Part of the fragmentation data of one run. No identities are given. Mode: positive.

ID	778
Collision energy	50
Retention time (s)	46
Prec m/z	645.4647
m/z,abundance
71.0852,283
89.0598,999
235.1931,392
345.3597,287
611.2651,310
$$$$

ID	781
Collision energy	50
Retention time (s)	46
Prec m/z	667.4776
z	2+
m/z,abundance
178.7925,890
656.3636,999
739.5518,932
$$$$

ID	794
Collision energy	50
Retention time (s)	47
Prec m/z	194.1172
m/z,abundance
107.0494,292
135.0442,999
162.0549,542
194.1173,394
$$$$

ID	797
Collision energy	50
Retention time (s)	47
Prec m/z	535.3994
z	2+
m/z,abundance
128.5604,888
216.3608,955
232.5144,999
289.7269,853
370.7825,963
708.0036,893
$$$$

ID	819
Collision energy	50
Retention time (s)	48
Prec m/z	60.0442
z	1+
m/z,abundance
42.0337,13
43.0178,369
60.0443,999
$$$$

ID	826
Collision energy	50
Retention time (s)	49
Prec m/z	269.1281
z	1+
m/z,abundance
97.9649,233
119.8731,238
211.0867,446
224.1069,270
225.1030,999
226.1100,602
239.0821,848
253.0963,582
254.1047,725
269.1301,699
$$$$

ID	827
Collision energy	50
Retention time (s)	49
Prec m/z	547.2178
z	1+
m/z,abundance
122.0032,738
187.0866,946
257.0943,999
296.1470,729
$$$$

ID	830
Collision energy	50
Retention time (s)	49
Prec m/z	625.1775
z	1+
m/z,abundance
463.0902,151
478.1166,193
491.1237,296
492.1288,260
493.1361,999
505.1352,206
506.1422,391
507.1501,175
547.1457,216
551.1401,268
552.1482,657
565.1584,857
566.1637,241
625.1728,441
$$$$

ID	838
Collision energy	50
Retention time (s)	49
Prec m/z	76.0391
m/z,abundance
76.0394,999
$$$$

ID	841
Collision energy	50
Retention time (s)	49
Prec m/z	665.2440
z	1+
m/z,abundance
101.0238,275
160.0754,538
161.0710,323
162.0549,372
187.0865,538
188.0709,999
205.0973,280
241.0975,314
269.0935,473
315.0963,796
315.1357,934
341.1156,274
425.1353,272
497.2715,261
$$$$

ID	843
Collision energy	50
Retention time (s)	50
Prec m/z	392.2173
m/z,abundance
50.4256,908
50.4525,896
59.2128,931
64.5707,963
119.4082,892
255.1123,999
$$$$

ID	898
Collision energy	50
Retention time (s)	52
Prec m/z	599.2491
m/z,abundance
100.8893,82
159.9269,78
194.0945,67
197.1051,77
225.1027,85
271.1444,261
284.1207,89
299.1391,999
$$$$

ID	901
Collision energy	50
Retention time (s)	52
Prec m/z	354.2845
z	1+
m/z,abundance
59.0492,872
89.0814,885
124.8906,999
148.0048,768
192.7699,778
296.3423,720
$$$$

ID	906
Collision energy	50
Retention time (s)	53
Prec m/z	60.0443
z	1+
m/z,abundance
42.0338,12
43.0178,357
60.0443,999
$$$$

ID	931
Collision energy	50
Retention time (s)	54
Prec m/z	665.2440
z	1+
m/z,abundance
146.0588,999
188.0706,792
286.9117,817
287.8221,909
305.0229,664
$$$$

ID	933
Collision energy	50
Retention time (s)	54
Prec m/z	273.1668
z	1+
m/z,abundance
66.9179,421
68.0963,414
167.0729,521
273.1688,999
$$$$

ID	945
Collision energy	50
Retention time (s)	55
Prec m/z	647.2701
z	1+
m/z,abundance
147.1156,512
209.8199,537
225.1013,564
227.1180,666
253.0962,826
255.1139,765
299.1018,843
315.1334,999
331.1304,660
347.1626,639
357.8219,457
412.9753,481
471.5097,481
487.7321,445
$$$$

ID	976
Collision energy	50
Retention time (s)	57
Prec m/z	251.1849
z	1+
m/z,abundance
59.0492,999
81.9834,285
120.0815,304
166.1865,266
$$$$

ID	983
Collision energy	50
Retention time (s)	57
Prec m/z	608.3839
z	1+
m/z,abundance
89.0599,999
133.0859,359
184.0737,926
257.9592,356
301.1236,306
303.6856,290
344.9434,319
537.2351,338
$$$$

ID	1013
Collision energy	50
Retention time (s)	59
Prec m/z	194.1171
m/z,abundance
58.0652,310
107.0492,229
135.0440,999
194.1176,564
$$$$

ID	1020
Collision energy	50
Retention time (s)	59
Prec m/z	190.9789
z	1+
m/z,abundance
48.3873,367
57.6212,420
62.8590,401
64.9360,432
86.5439,347
105.9629,999
158.4541,368
170.4928,387
183.8885,342
$$$$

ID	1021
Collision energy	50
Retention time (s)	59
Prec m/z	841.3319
m/z,abundance
457.2296,986
578.0759,827
619.3898,917
634.2330,937
767.4400,999
$$$$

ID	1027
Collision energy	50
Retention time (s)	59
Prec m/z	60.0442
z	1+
m/z,abundance
42.0338,17
43.0178,382
60.0443,999
$$$$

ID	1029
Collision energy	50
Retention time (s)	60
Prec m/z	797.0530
m/z,abundance
848.5342,999
1510.5320,746
2622.3901,873
$$$$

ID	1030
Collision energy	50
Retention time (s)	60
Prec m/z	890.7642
m/z,abundance
813.4694,999
$$$$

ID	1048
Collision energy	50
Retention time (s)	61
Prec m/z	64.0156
m/z,abundance
42.5467,816
44.5170,926
58.5176,999
$$$$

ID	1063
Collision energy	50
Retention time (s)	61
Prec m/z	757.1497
m/z,abundance
184.0736,999
293.0645,697
453.0832,912
717.7044,820
$$$$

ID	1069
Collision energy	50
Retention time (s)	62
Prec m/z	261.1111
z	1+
m/z,abundance
81.1271,906
176.3193,887
177.5753,999
$$$$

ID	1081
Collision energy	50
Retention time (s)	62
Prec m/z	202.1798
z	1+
m/z,abundance
53.4103,676
59.2919,699
64.3879,680
100.3242,700
102.0911,915
130.6265,822
141.0604,676
202.1784,999
$$$$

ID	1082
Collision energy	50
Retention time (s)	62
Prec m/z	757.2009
m/z,abundance
157.0016,856
173.8613,786
327.1148,887
500.9602,843
566.0343,999
604.4129,892
$$$$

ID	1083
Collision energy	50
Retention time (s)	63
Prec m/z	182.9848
m/z,abundance
54.9805,214
64.6726,292
101.7815,251
122.1432,225
151.0581,999
167.5761,253
$$$$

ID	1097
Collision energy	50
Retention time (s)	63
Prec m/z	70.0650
m/z,abundance
42.3712,155
70.0650,999
$$$$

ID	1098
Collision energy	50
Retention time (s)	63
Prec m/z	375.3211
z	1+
m/z,abundance
50.1946,793
56.7231,890
59.5285,801
74.8255,999
$$$$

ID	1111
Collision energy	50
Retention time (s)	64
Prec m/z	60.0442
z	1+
m/z,abundance
42.0338,14
43.0178,356
60.0443,999
$$$$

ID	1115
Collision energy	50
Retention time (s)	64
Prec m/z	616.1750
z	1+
m/z,abundance
86.9290,178
95.0454,189
128.0113,169
188.9007,165
237.8412,193
238.0755,173
497.1467,504
498.1516,598
557.1605,868
616.1783,999
$$$$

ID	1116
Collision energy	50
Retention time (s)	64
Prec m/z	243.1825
m/z,abundance
62.8388,484
64.3611,589
80.0642,539
85.0915,545
102.0916,999
$$$$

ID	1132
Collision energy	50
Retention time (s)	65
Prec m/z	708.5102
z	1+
m/z,abundance
82.1067,228
196.0212,259
246.2073,248
327.0788,743
383.1397,597
439.2035,417
495.2665,850
551.3308,999
607.3920,489
623.8474,275
$$$$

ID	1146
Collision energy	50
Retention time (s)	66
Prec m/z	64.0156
m/z,abundance
41.2435,793
54.1392,999
$$$$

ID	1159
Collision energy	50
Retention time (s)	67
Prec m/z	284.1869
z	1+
m/z,abundance
50.2386,856
62.4697,924
65.6234,872
176.6422,922
209.5969,999
277.3341,986
$$$$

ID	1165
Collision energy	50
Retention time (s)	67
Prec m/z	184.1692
m/z,abundance
102.0917,999
$$$$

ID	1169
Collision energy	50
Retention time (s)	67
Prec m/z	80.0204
m/z,abundance
43.0185,258
62.0139,488
63.9977,999
64.9970,463
65.0011,811
80.0204,911
$$$$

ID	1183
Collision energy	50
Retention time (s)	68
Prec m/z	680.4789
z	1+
m/z,abundance
77.3562,886
86.8160,814
131.4171,817
233.0984,999
240.3683,852
273.3947,944
$$$$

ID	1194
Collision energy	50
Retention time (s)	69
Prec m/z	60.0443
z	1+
m/z,abundance
42.0337,21
43.0178,380
60.0443,999
$$$$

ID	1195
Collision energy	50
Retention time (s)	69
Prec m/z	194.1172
m/z,abundance
58.0652,185
107.0494,242
135.0443,999
135.0761,147
194.1173,592
$$$$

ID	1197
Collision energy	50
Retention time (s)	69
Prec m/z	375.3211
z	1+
m/z,abundance
50.9867,842
51.8501,813
81.7078,895
87.9763,999
89.2966,938
94.8345,933
121.0378,857
259.6689,996
354.4617,773
$$$$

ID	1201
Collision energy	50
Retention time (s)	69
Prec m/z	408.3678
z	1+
m/z,abundance
71.3502,844
78.4031,840
125.8564,999
127.0205,961
135.1475,909
$$$$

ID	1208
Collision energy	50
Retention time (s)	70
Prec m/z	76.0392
m/z,abundance
68.7475,320
76.0393,999
$$$$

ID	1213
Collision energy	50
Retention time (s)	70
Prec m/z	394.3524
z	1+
m/z,abundance
52.8830,422
56.9943,464
59.7158,430
59.7527,430
62.4579,408
88.1600,470
368.8607,451
394.3495,999
$$$$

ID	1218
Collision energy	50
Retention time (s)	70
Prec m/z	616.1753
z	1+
m/z,abundance
127.9924,372
498.1525,669
557.1650,830
600.9671,380
616.1840,999
$$$$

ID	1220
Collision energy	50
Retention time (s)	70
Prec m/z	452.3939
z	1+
m/z,abundance
89.0596,946
94.0458,832
217.9046,999
403.9950,815
$$$$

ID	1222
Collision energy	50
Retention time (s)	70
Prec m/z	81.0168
m/z,abundance
42.0338,28
63.0064,101
64.0143,19
65.9935,198
81.0169,999
$$$$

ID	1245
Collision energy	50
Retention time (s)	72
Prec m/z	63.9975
m/z,abundance
63.9970,999
$$$$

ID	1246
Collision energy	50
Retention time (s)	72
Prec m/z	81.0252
m/z,abundance
42.0338,142
48.9907,29
63.0064,496
64.0142,118
64.9856,54
65.9935,999
$$$$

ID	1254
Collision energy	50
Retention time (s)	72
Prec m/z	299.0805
m/z,abundance
69.4220,999
79.6435,795
103.7996,816
103.9572,841
156.0812,889
241.2286,795
$$$$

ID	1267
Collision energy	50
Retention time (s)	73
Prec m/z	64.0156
m/z,abundance
40.6951,999
$$$$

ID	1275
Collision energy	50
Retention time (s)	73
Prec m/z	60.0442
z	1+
m/z,abundance
42.0338,15
43.0178,337
60.0443,999
$$$$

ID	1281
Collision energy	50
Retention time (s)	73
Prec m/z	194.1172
m/z,abundance
55.6381,415
94.4135,436
98.4387,492
135.0440,999
146.5166,431
158.6584,468
187.9569,423
194.1184,628
$$$$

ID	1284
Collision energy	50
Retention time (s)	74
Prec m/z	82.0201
m/z,abundance
50.9482,181
65.9935,338
66.9965,195
82.0201,999
$$$$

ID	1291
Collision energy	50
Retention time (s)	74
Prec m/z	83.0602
m/z,abundance
42.0338,999
83.0602,222
$$$$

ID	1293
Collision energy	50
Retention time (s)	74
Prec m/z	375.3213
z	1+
m/z,abundance
69.2500,953
166.4540,781
167.0368,999
220.7219,846
265.0801,805
$$$$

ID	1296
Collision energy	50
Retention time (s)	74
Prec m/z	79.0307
m/z,abundance
42.0338,149
61.0106,497
62.0184,107
62.9900,45
63.9977,999
$$$$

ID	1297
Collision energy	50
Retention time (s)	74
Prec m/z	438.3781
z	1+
m/z,abundance
53.7096,603
61.3183,540
84.0719,524
89.0595,999
90.3145,670
93.6209,639
111.6425,559
142.0849,622
207.6360,675
$$$$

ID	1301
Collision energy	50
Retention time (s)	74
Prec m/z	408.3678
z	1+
m/z,abundance
50.8189,787
70.9440,891
84.4311,796
94.7473,982
96.2597,785
96.6882,816
97.2402,737
111.1046,963
127.9873,999
$$$$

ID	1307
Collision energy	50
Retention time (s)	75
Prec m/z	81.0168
m/z,abundance
42.0338,35
63.0063,100
64.0141,23
65.9934,183
81.0169,999
$$$$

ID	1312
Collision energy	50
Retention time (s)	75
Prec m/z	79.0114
m/z,abundance
42.0338,162
61.0106,511
62.0184,126
62.9898,30
63.9976,999
$$$$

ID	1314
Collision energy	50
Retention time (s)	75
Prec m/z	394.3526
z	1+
m/z,abundance
59.9756,771
60.0871,665
89.0598,855
134.0967,999
185.9837,772
$$$$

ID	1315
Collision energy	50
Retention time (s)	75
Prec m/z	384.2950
m/z,abundance
50.2591,627
59.0492,999
63.1781,649
72.3853,716
107.4544,649
159.3817,656
$$$$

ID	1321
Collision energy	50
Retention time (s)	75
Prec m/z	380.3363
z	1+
m/z,abundance
57.0698,932
89.9192,934
91.3463,938
106.4798,975
133.5832,999
248.4099,907
$$$$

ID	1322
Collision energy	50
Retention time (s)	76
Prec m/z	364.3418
m/z,abundance
54.8005,932
56.8358,919
101.9178,776
104.4939,999
118.5665,962
162.3751,777
197.0851,774
$$$$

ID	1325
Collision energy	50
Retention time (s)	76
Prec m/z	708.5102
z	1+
m/z,abundance
135.1001,82
164.0092,78
251.0475,166
271.2487,88
327.0777,762
383.1418,705
439.2023,613
495.2661,999
551.3266,896
607.3956,410
$$$$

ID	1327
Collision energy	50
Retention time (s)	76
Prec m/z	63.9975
m/z,abundance
42.0817,795
62.0900,999
$$$$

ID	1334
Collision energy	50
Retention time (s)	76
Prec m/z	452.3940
m/z,abundance
50.4374,922
67.0371,999
89.0600,998
427.8608,890
$$$$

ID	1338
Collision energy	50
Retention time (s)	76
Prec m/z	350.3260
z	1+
m/z,abundance
52.2627,919
57.1024,802
68.2976,763
76.5903,918
86.2724,999
107.6129,841
109.6123,953
118.1680,743
140.4632,908
196.3987,794
$$$$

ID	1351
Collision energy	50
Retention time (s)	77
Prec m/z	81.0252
m/z,abundance
42.0338,151
42.9319,32
48.9907,33
63.0064,506
64.0142,139
64.9857,42
65.9935,999
$$$$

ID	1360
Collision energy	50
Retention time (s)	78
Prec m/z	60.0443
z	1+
m/z,abundance
42.0338,11
43.0178,347
60.0443,999
$$$$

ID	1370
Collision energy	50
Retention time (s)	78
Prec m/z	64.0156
m/z,abundance
40.6585,999
56.9953,853
$$$$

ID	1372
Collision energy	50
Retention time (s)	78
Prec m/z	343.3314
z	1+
m/z,abundance
53.3271,876
58.6310,862
161.4700,859
261.0026,999
$$$$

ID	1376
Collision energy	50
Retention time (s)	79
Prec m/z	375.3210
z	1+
m/z,abundance
61.9602,809
102.0066,851
109.1003,999
184.1767,826
$$$$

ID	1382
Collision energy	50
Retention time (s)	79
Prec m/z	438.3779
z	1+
m/z,abundance
57.4955,605
66.2097,809
72.9028,691
73.5023,712
75.3875,575
89.0594,999
104.7842,628
140.5791,630
277.0031,634
$$$$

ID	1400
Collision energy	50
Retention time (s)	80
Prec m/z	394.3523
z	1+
m/z,abundance
50.9737,512
54.0452,473
89.0597,999
231.8676,556
$$$$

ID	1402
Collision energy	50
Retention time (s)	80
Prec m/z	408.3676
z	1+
m/z,abundance
53.2025,769
94.0467,791
97.8009,969
107.1850,932
120.8071,999
175.5626,814
339.2223,842
$$$$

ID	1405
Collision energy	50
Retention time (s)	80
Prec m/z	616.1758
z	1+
m/z,abundance
108.8583,171
142.8688,175
483.1262,235
497.1418,999
498.1454,461
557.1668,320
616.1805,250
$$$$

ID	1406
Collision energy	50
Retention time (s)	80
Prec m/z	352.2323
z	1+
m/z,abundance
94.8554,881
94.8644,999
97.3787,990
99.5288,933
$$$$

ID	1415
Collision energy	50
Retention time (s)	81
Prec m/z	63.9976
m/z,abundance
40.9286,874
41.1014,999
46.0649,969
$$$$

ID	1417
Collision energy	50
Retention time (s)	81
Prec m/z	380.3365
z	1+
m/z,abundance
193.7926,809
228.9639,870
248.0236,884
341.4146,999
$$$$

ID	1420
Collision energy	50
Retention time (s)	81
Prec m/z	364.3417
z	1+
m/z,abundance
60.1257,694
71.7318,877
73.2722,999
78.4148,813
79.3134,714
84.4806,835
93.2799,788
113.0718,770
$$$$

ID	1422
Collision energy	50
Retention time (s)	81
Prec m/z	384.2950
m/z,abundance
51.4748,672
52.6361,679
59.0493,999
64.0802,572
137.2378,603
145.4812,637
228.4221,719
$$$$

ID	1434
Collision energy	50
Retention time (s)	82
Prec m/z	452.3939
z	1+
m/z,abundance
89.0596,999
159.8932,408
184.0058,459
232.0552,448
408.3782,428
$$$$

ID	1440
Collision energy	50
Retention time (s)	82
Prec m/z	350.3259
m/z,abundance
52.4708,986
59.7221,868
80.4012,953
95.3766,937
107.4985,901
158.9532,879
187.4295,917
197.1045,959
332.6945,999
$$$$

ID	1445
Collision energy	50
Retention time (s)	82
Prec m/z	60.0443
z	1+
m/z,abundance
42.0337,14
43.0178,345
60.0443,999
$$$$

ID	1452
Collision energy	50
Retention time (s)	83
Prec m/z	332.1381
m/z,abundance
58.0650,395
91.0541,999
240.2685,242
$$$$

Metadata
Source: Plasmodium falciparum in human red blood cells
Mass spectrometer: Thermo Orbitrap Exploris 240
Run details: health: infected; strain: PfD7-GFP; material: red blood cells; time: 12 h; dose: 41 µM; chromatography: HILIC; Atlantis Premier BEH Z-HILIC (100 x 2.1mm, 1.7um)
Study: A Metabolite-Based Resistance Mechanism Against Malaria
